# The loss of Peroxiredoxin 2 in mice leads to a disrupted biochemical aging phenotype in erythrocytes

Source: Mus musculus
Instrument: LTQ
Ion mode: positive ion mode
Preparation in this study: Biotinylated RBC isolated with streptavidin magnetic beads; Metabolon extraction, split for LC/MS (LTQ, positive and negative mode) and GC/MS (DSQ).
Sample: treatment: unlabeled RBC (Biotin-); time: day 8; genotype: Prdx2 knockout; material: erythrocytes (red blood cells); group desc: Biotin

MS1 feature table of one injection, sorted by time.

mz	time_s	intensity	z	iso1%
130.2	362	5.1e4	-	-
717.5	362	4.0e4	-	-
832.6	362	8.8e3	-	-
329.6	363	2.4e4	-	-
742.3	363	2.2e4	-	-
824.5	363	1.7e4	-	-
660.3	363	1.7e4	-	-
145.1	363	1.1e4	-	-
335.3	363	1.0e4	-	-
128.3	363	1.0e4	-	-
755.2	363	7.4e3	-	-
744.3	363	4.4e4	1	64
662.0	363	2.5e4	-	-
983.7	363	2.1e4	-	-
405.0	363	1.9e4	-	-
672.5	363	1.8e4	-	-
674.2	363	1.6e4	-	-
870.5	363	1.3e4	-	-
253.3	363	1.2e4	-	-
191.3	363	1.1e4	-	-
348.2	363	9.7e3	-	-
362.6	363	9.6e3	-	-
378.3	363	8.7e3	-	-
750.3	363	7.5e3	-	-
115.2	363	7.1e3	-	-
739.7	363	7.0e3	-	-
129.1	364	3.0e4	-	-
133.1	364	2.8e4	-	-
381.3	364	2.8e4	-	-
842.7	364	2.0e4	-	-
844.5	364	1.9e4	-	-
393.0	364	1.8e4	-	-
840.2	364	1.7e4	-	-
450.1	364	1.7e4	-	-
823.6	364	1.6e4	-	-
847.0	364	1.4e4	-	-
105.1	364	1.3e4	-	-
671.6	364	1.1e4	-	-
446.2	364	1.0e4	-	-
872.1	364	9.9e3	-	-
480.4	364	9.7e3	-	-
897.9	364	9.3e3	-	-
866.3	364	9.2e3	-	-
736.7	364	8.6e3	-	-
765.3	364	8.3e3	-	-
882.3	364	6.8e3	-	-
812.6	364	6.1e4	-	-
160.4	364	2.7e4	-	-
330.2	364	2.3e4	-	-
100.3	364	2.2e4	-	-
104.2	364	2.2e4	-	-
433.4	364	2.0e4	-	-
663.5	364	1.9e4	-	-
449.6	364	1.8e4	1	46
795.6	364	1.7e4	-	-
837.5	364	1.6e4	-	-
380.0	364	1.6e4	-	-
322.6	364	1.6e4	-	-
703.2	364	1.5e4	-	-
132.4	364	1.4e4	-	-
321.5	364	1.3e4	-	-
586.4	364	1.3e4	-	-
429.5	364	1.2e4	-	-
276.1	364	1.2e4	-	-
890.5	364	1.1e4	-	-
698.2	364	9.9e3	-	-
134.2	364	9.0e3	-	-
829.8	365	4.3e4	-	-
857.4	365	3.1e4	-	-
209.1	365	2.6e4	-	-
867.6	365	2.3e4	-	-
478.0	365	2.3e4	-	-
769.6	365	1.5e4	-	-
903.7	365	1.5e4	-	-
520.3	365	8.2e3	-	-
448.2	365	8.1e3	-	-
543.5	365	7.4e3	-	-
399.2	365	3.9e4	-	-
825.1	365	3.0e4	-	-
103.2	365	2.7e4	-	-
375.5	365	2.0e4	-	-
775.5	365	2.0e4	-	-
753.4	365	2.0e4	-	-
691.4	365	1.9e4	-	-
301.1	365	1.7e4	-	-
389.3	365	1.6e4	-	-
237.2	365	1.5e4	-	-
371.2	365	1.3e4	-	-
287.2	365	1.2e4	-	-
374.2	365	1.2e4	-	-
378.4	365	1.2e4	-	-
141.2	365	1.2e4	-	-
334.2	365	9.9e3	-	-
156.2	365	6.7e3	-	-
390.5	365	6.2e4	-	-
435.1	365	4.6e4	-	-
413.5	365	3.4e4	-	-
652.3	365	3.3e4	1	47
818.7	365	2.7e4	1	79
770.5	365	2.3e4	1	59
489.4	365	1.7e4	-	-
285.3	365	1.7e4	-	-
372.4	365	1.6e4	-	-
716.8	365	1.6e4	-	-
570.0	365	1.4e4	-	-
231.2	365	1.4e4	-	-
439.2	365	1.4e4	-	-
769.3	365	1.3e4	-	-
999.5	365	1.2e4	-	-
123.1	365	1.0e4	-	-
464.4	365	9.7e3	-	-
719.5	365	9.4e3	-	-
747.4	366	3.1e4	-	-
776.4	366	2.4e4	1	57
337.2	366	1.8e4	-	-
331.4	366	1.7e4	-	-
824.1	366	1.6e4	-	-
233.0	366	1.6e4	-	-
887.4	366	1.5e4	-	-
444.1	366	1.4e4	-	-
749.5	366	1.3e4	-	-
920.3	366	1.2e4	-	-
137.2	366	9.2e3	-	-
347.3	366	9.2e3	-	-
457.3	366	8.3e3	-	-
572.2	366	7.9e3	-	-
752.3	366	4.6e4	-	-
425.4	366	3.7e4	-	-
896.4	366	3.6e4	-	-
431.4	366	2.8e4	-	-
490.3	366	2.4e4	-	-
423.4	366	2.2e4	-	-
862.4	366	1.6e4	-	-
216.1	366	1.6e4	-	-
855.4	366	1.5e4	-	-
704.3	366	1.5e4	-	-
695.4	366	1.3e4	-	-
706.3	366	1.3e4	-	-
735.6	366	1.1e4	-	-
146.2	366	9.9e3	-	-
291.3	366	8.9e3	-	-
504.3	366	8.4e3	-	-
536.2	366	8.2e3	-	-
462.3	366	7.7e3	-	-
699.9	366	7.0e3	-	-
328.3	366	5.5e4	-	-
303.0	366	3.3e4	-	-
434.2	366	3.1e4	-	-
817.7	366	3.0e4	-	-
436.0	366	2.9e4	-	-
828.1	366	2.1e4	-	-
847.5	366	1.9e4	-	-
733.6	366	1.9e4	-	-
334.5	366	1.9e4	-	-
326.2	366	1.9e4	-	-
888.3	366	1.8e4	-	-
250.2	366	1.6e4	-	-
514.2	366	1.5e4	-	-
696.3	366	1.2e4	-	-
639.8	366	8.5e3	-	-
746.4	367	5.6e4	-	-
681.6	367	4.3e4	-	-
774.5	367	3.2e4	-	-
659.9	367	2.0e4	-	-
703.5	367	1.9e4	-	-
376.2	367	1.9e4	-	-
840.5	367	1.7e4	-	-
415.5	367	1.7e4	-	-
921.4	367	1.6e4	-	-
613.8	367	1.5e4	-	-
422.2	367	1.4e4	-	-
437.3	367	1.4e4	-	-
242.2	367	1.3e4	-	-
848.1	367	1.2e4	-	-
548.2	367	1.2e4	-	-
461.2	367	1.1e4	-	-
923.7	367	1.0e4	-	-
398.1	367	6.2e4	-	-
330.7	367	5.6e4	-	-
898.4	367	2.7e4	1	36
428.1	367	2.3e4	-	-
432.4	367	1.8e4	-	-
861.6	367	1.4e4	-	-
822.9	367	1.1e4	-	-
342.2	367	9.8e3	-	-
480.3	367	9.4e3	-	-
224.0	368	4.8e4	-	-
829.4	368	2.7e4	-	-
659.4	368	2.7e4	-	-
874.2	368	1.6e4	-	-
457.9	368	1.6e4	-	-
506.2	368	1.6e4	-	-
800.2	368	1.4e4	-	-
692.6	368	1.4e4	1	64
904.1	368	1.1e4	-	-
374.5	368	1.1e4	-	-
900.2	368	9.2e3	-	-
449.3	368	8.7e3	-	-
670.4	368	7.7e3	-	-
328.7	368	6.0e4	-	-
